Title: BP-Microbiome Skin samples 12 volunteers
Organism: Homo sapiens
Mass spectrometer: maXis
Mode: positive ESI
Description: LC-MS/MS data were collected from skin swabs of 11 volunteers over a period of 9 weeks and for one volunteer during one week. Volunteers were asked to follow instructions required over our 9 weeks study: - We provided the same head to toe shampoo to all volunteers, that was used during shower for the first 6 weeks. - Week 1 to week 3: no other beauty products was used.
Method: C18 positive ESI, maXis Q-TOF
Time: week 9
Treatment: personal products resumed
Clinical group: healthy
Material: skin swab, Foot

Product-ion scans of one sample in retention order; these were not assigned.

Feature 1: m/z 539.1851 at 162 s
120.084:453 131.976:538 136.097:507 183.068:569 183.111:400 186.063:476 215.131:438 253.081:476 254.300:438 280.153:522 282.995:476 283.152:423 311.145:476 324.917:469 329.137:446 330.968:407 340.130:407 373.150:415 387.744:446 398.131:484 463.187:553 539.185:999

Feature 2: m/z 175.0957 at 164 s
83.084:333 83.104:321 95.082:333 107.862:339 111.078:707 129.082:228 135.081:234 139.070:257 157.086:748 175.099:999

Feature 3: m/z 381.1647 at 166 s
119.084:188 123.078:173 136.091:217 139.050:535 143.089:170 151.112:156 162.074:229 182.058:135 189.088:138 216.934:215 267.166:197 272.172:200 301.141:185 319.141:162 321.087:138 331.851:220 338.157:156 347.098:165 363.196:173 365.190:153 372.674:156 381.163:999

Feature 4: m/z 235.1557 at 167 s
97.101:226 102.052:231 109.098:236 111.048:351 125.094:251 130.062:341 131.089:241 142.078:236 143.103:241 146.039:246 159.079:306 173.080:572 189.085:231 193.078:422 199.102:236 207.059:361 217.083:311 217.108:999 217.136:557 217.163:497 218.110:296 219.101:276

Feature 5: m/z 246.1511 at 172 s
109.061:204 114.083:24 123.076:125 124.090:282 135.081:149 151.107:235 152.114:153 153.086:270 209.961:98 210.160:196 211.054:137 211.126:98 227.165:192 229.149:200 231.126:247 237.139:227 246.150:999

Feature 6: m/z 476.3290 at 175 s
140.069:190 163.982:206 177.053:206 181.051:571 199.180:206 217.077:238 259.115:226 262.126:218 275.748:329 279.142:242 283.169:262 297.146:202 321.179:198 397.176:198 397.283:230 426.180:186 438.335:202 449.130:321 462.144:254 463.281:238 474.248:210 476.330:999

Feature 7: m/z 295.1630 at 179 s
110.074:320 111.081:201 139.048:478 140.054:244 141.042:190 144.070:413 153.125:277 177.116:293 180.065:342 181.046:261 194.065:185 240.136:271 253.096:342 254.043:250 267.164:190 273.124:429 277.117:277 277.206:201 279.086:331 284.080:217 293.174:239 295.166:999

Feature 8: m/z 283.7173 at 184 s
96.080:63 97.062:33 97.083:34 113.109:59 114.091:756 115.076:33 115.095:34 127.830:40 135.116:33 209.165:190 224.119:33 226.190:87 227.024:32 227.173:83 228.154:48 229.157:35 239.148:34 241.055:40 249.184:36 274.710:235 275.217:123 283.717:999

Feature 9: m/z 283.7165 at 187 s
83.088:166 95.086:178 96.073:119 114.090:999 133.099:109 163.065:126 163.108:134 175.117:131 183.103:121 209.118:223 209.164:151 226.192:232 227.180:237 228.163:124 229.141:151 242.081:126 249.178:180 251.165:158 265.144:139 274.709:161 277.123:139 283.717:599

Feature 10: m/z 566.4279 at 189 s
145.118:122 159.091:120 160.091:120 181.046:118 187.087:106 193.081:126 209.167:151 219.095:104 221.115:110 223.058:108 226.195:116 287.167:122 311.092:131 321.283:116 325.125:114 341.245:106 453.343:190 472.272:118 490.939:112 549.193:108 549.411:269 566.433:999

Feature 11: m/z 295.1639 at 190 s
121.040:147 139.055:214 149.108:156 159.046:130 166.089:153 167.975:139 191.102:115 201.045:139 210.099:162 235.156:219 237.120:156 240.053:182 250.963:179 261.036:136 267.210:153 271.169:115 277.156:150 280.253:127 284.063:133 286.097:176 293.188:130 295.166:999

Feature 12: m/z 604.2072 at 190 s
110.068:215 165.059:223 183.055:215 205.084:349 217.085:454 226.001:235 227.059:411 235.099:211 245.068:372 263.078:466 265.107:380 281.042:231 341.154:258 361.107:235 415.165:999 416.162:333 441.145:415 445.099:215 520.680:219 569.555:211 590.278:223 604.207:478

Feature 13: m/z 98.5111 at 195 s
78.000:85 87.042:135 88.024:999 89.020:99 96.009:475

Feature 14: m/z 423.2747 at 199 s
89.064:451 107.070:469 121.040:548 133.088:760 137.055:451 166.097:575 178.115:504 189.052:539 218.973:521 221.135:477 243.152:451 249.102:477 263.098:442 276.161:601 369.232:513 371.228:530 389.244:477 391.102:442 403.132:442 406.239:999 414.754:981 417.241:460

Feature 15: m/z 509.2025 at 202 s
86.099:258 125.026:181 153.052:175 167.033:191 181.051:999 189.088:175 191.086:169 198.054:181 199.060:334 206.082:194 233.086:280 279.092:165 310.093:172 312.914:185 325.085:350 343.087:283 352.216:172 372.993:169 479.566:181 498.277:185 500.396:178 507.474:251

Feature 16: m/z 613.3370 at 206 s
110.071:821 129.102:794 132.104:903 151.042:903 182.074:725 185.077:725 193.086:753 195.125:725 266.080:698 269.137:931 281.152:821 283.146:725 299.175:725 303.125:985 322.199:739 369.098:780 498.259:739 498.499:999 569.645:739 577.385:753 607.984:876 611.248:739

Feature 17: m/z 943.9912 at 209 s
180.111:658 204.083:898 251.067:746 301.128:619 309.107:645 344.116:632 389.159:708 399.688:695 430.234:734 449.113:949 472.164:721 479.231:607 507.143:683 517.139:999 529.069:734 606.230:670 612.223:632 639.890:734 660.163:873 691.196:645 744.127:670 862.176:695

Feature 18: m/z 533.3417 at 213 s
102.062:477 125.096:515 133.084:470 134.090:858 161.066:455 177.111:626 197.107:559 225.061:462 230.147:462 232.127:500 270.201:462 285.163:492 317.707:611 361.708:462 374.011:515 437.250:656 516.329:485 524.819:462 525.332:999 525.805:470 529.055:619 531.124:455

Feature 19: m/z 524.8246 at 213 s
133.084:999 159.139:406 167.067:584 187.068:423 195.108:423 208.053:449 209.124:398 221.141:449 243.161:610 265.160:542 295.145:406 329.094:423 337.196:398 345.123:652 349.075:423 358.242:398 412.224:432 454.955:432 507.801:517 507.864:423 509.303:576 516.818:474

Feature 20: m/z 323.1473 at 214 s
147.122:192 153.086:142 162.066:128 168.989:119 173.066:160 182.056:131 207.033:134 237.032:171 237.111:142 238.034:148 249.103:122 250.894:157 289.845:195 290.153:151 294.149:221 299.076:160 301.087:145 305.143:125 321.005:139 321.119:119 321.215:174 323.145:999

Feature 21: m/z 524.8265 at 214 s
124.088:580 140.076:598 178.094:482 178.872:455 181.047:999 182.045:508 187.057:518 193.084:464 221.133:437 222.151:419 268.075:589 277.107:490 303.066:419 310.073:455 318.181:544 329.090:490 337.149:526 344.112:518 345.242:526 507.497:490 513.313:455 523.249:428

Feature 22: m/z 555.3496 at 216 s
124.086:348 133.088:999 137.090:309 157.064:397 177.119:613 188.094:397 221.138:292 228.113:320 230.968:309 303.689:292 310.115:359 414.783:304 427.137:342 521.342:309 523.664:320 525.326:292 538.313:315 547.842:298 549.328:292 550.428:480 553.202:309 553.340:315

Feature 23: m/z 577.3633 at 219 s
89.061:554 133.060:470 133.087:890 139.819:495 177.111:420 204.928:529 208.053:504 209.069:470 219.145:562 311.973:680 335.126:453 337.105:999 422.017:428 429.952:487 508.805:403 528.333:487 559.748:520 560.365:487 561.156:445 561.325:789 562.154:512 568.843:445

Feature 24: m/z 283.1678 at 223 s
87.044:155 95.082:177 97.103:159 106.941:217 107.048:999 109.061:133 109.100:155 123.094:181 128.120:81 133.067:273 145.046:214 163.108:192 189.127:479 190.005:77 211.072:192 225.091:122 239.050:251 249.150:203 261.071:206 266.154:177 267.171:151 281.329:88

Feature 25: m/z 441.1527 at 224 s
82.947:723 107.082:973 143.108:670 175.154:618 183.095:960 199.127:947 207.131:710 208.977:828 218.086:683 219.112:828 225.085:618 250.158:631 289.182:683 300.090:907 344.215:999 373.189:683 385.270:762 387.208:893 403.113:947 439.215:644 439.255:907 439.310:670

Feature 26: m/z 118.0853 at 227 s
116.972:106 117.056:137 118.086:999

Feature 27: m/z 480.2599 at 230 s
107.049:320 125.098:218 133.086:502 140.069:213 149.101:249 178.054:231 183.100:271 189.129:306 195.072:266 205.044:226 221.144:266 237.905:231 245.115:222 283.169:999 284.173:226 292.137:258 301.183:298 311.008:231 389.170:235 409.206:235 447.253:249 453.997:258

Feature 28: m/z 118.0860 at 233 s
78.136:20 91.053:212 107.515:308 118.085:999

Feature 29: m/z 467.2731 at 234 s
95.084:333 139.052:999 140.064:314 141.092:500 157.161:278 203.076:308 211.135:481 213.165:284 256.065:370 269.134:284 269.163:284 278.100:376 285.096:339 303.156:395 333.174:302 351.188:290 363.130:278 431.218:308 435.095:376 452.274:333 465.226:512 467.271:993

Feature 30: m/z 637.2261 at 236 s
137.052:305 167.075:339 219.050:322 227.129:474 265.092:333 289.155:310 324.172:350 344.138:327 351.210:322 372.241:310 374.222:327 385.134:316 415.244:327 425.126:316 619.389:316 626.046:310 632.069:367 634.320:344 635.180:322 635.215:457 635.397:356 637.222:999
